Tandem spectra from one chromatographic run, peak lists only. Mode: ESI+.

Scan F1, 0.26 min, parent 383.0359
101.050	6
108.024	6
110.049	10
119.974	6
129.075	13
140.042	13
148.017	5
155.013	5
156.045	7
161.002	6
162.015	6
165.977	6
173.999	6
176.034	10
177.022	6
177.059	7
178.009	6
181.060	11
183.112	6
192.072	6
193.976	8
200.007	6
203.011	100
204.015	12
205.025	9
209.056	5
212.094	6
221.113	6
227.064	6
244.082	9
251.099	7
254.057	8
255.085	9
257.042	7
266.998	11
375.030	6

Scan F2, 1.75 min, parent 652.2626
106.051	13
136.058	14
152.106	15
176.178	18
181.059	13
192.992	18
203.100	100
205.081	14
213.130	13
214.091	13
217.077	13
218.033	13
225.117	13
239.062	13
243.133	21
244.092	13
244.129	14
249.165	13
274.136	19
283.122	16
321.065	13
327.146	13
327.243	13
353.079	14
365.104	13
382.124	13
391.944	13
396.139	13
416.122	13
423.181	13
475.015	13
477.127	13
483.215	13
484.258	15
513.236	13
650.297	13

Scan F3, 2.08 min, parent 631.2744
120.086	9
138.109	7
166.053	25
181.098	9
192.948	7
199.109	13
203.099	8
217.089	11
222.124	9
226.094	11
226.116	8
240.131	17
243.142	10
244.163	8
245.077	11
263.104	100
264.112	18
265.098	12
301.014	8
301.104	8
314.097	8
330.672	8
333.167	8
342.175	8
351.167	10
351.210	9
353.176	9
356.175	9
366.167	8
369.176	10
392.160	8
438.235	11
453.150	10
517.429	8
567.280	14
631.280	34

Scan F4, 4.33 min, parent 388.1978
75.056	35
102.055	31
120.081	39
149.021	77
160.121	32
171.152	32
171.829	41
173.817	32
186.783	32
194.088	32
199.060	31
205.130	100
207.056	32
216.156	30
225.189	30
229.067	32
245.123	49
271.075	31
305.150	29
316.180	30
317.156	35
320.667	32
321.223	32
334.672	29
335.177	31
346.667	34
347.175	60
354.695	32
358.675	35
361.697	30
368.678	32
369.170	38
369.206	33
370.178	37
384.664	50
386.174	32

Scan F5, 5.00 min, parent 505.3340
114.073	10
121.029	9
130.999	9
143.096	11
147.081	11
148.112	8
158.913	8
177.108	11
203.011	8
206.059	10
224.110	8
233.097	12
235.122	9
238.116	8
250.950	10
265.134	9
267.109	8
267.154	8
304.938	9
307.177	10
310.205	9
313.333	8
321.133	9
323.220	9
325.164	10
331.257	8
338.133	11
345.153	9
358.211	8
360.227	8
382.171	8
391.189	10
413.145	8
432.350	8
488.049	9
505.333	100

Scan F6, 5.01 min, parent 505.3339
102.099	7
116.067	7
120.004	7
120.079	11
141.071	6
148.093	8
153.101	7
159.094	7
179.117	7
217.130	9
223.183	7
226.124	7
229.099	7
229.156	6
231.149	6
232.939	8
239.114	10
252.127	6
269.104	6
281.082	9
293.161	6
304.130	7
306.147	6
312.092	7
318.109	7
358.912	9
363.150	9
368.133	7
400.181	6
408.135	6
439.727	11
441.216	8
442.658	7
442.716	8
498.114	7
505.333	100

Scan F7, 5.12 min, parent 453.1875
105.034	12
115.035	15
120.058	12
138.086	12
149.089	12
153.059	12
155.848	11
158.023	15
161.099	16
176.036	10
181.083	13
189.093	14
191.028	12
191.144	10
195.114	11
204.143	11
208.096	13
224.143	13
224.976	10
231.222	14
233.161	12
244.188	12
248.103	11
250.070	10
252.158	14
280.166	10
285.143	14
314.034	21
325.129	10
346.192	12
355.159	15
369.683	15
391.111	11
422.193	10
436.282	13
453.187	100

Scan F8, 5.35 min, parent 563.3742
116.069	16
120.084	14
128.109	11
136.079	14
144.054	14
208.971	12
227.003	11
270.123	10
273.028	12
277.865	12
311.162	15
317.163	12
321.201	13
328.070	12
329.148	11
331.022	14
331.200	11
337.159	11
340.192	12
348.025	11
358.215	11
365.088	15
365.183	11
366.091	11
367.123	11
374.134	10
386.946	12
394.274	12
402.858	11
440.911	12
449.072	11
451.165	11
463.137	10
523.301	12
561.340	12
563.375	100

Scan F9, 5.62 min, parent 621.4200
101.059	8
110.070	14
117.093	10
151.008	10
167.139	8
171.014	10
202.107	11
216.103	8
230.247	8
238.070	8
244.132	9
261.145	8
268.062	8
272.241	8
275.128	11
305.970	8
316.940	8
324.888	8
331.178	10
332.130	10
337.276	11
381.200	10
384.011	8
384.744	9
394.973	9
413.121	8
427.811	8
430.022	9
464.001	8
465.381	8
478.008	8
523.947	8
541.733	7
568.048	8
619.138	7
621.416	100

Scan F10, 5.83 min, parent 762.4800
77.098	13
89.060	22
117.026	15
149.009	12
155.098	17
169.015	14
193.783	13
229.154	100
230.155	18
232.069	12
233.189	44
234.197	12
297.088	13
297.133	13
333.168	15
377.232	13
387.068	12
394.933	17
397.164	15
438.027	13
453.186	39
454.178	14
471.102	13
506.781	12
517.130	13
530.293	54
531.294	35
550.979	13
573.039	13
575.983	13
598.377	13
612.946	13
624.050	13
634.272	13
645.344	12
661.099	13

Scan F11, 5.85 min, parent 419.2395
110.056	12
118.920	10
124.088	8
126.112	11
130.062	9
132.106	7
134.998	9
137.060	7
146.058	8
148.078	8
150.132	8
159.109	7
172.034	13
186.994	11
191.036	10
206.947	7
215.067	8
228.966	7
237.004	7
241.129	9
263.076	8
266.869	9
278.147	12
279.169	11
281.032	8
283.166	7
293.076	8
301.111	9
304.809	11
306.955	10
313.101	11
325.006	8
343.139	11
381.041	7
406.489	10
419.238	100

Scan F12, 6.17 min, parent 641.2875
119.089	14
131.987	14
149.125	12
166.036	16
230.253	13
233.075	71
233.112	18
249.021	12
300.109	59
300.145	12
301.214	12
309.118	12
330.169	12
367.144	76
367.655	32
368.161	14
374.230	12
376.152	16
434.186	27
434.679	27
435.116	14
435.186	28
437.190	100
438.196	25
459.175	12
485.234	12
511.118	35
513.108	20
513.151	12
544.327	15
549.129	24
549.170	12
550.100	14
551.130	19
558.170	13
639.183	15

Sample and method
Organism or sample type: Pseudomonas aeruginosa
Mass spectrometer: maXis
Preparation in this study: Isolates grown on Todd Hewitt agar plates, extracted and analyzed by LC-MS on a maXis qTOF.
Material: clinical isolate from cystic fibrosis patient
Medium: Todd Hewitt agar
Study: CF Strains Todd Hewitt Agar
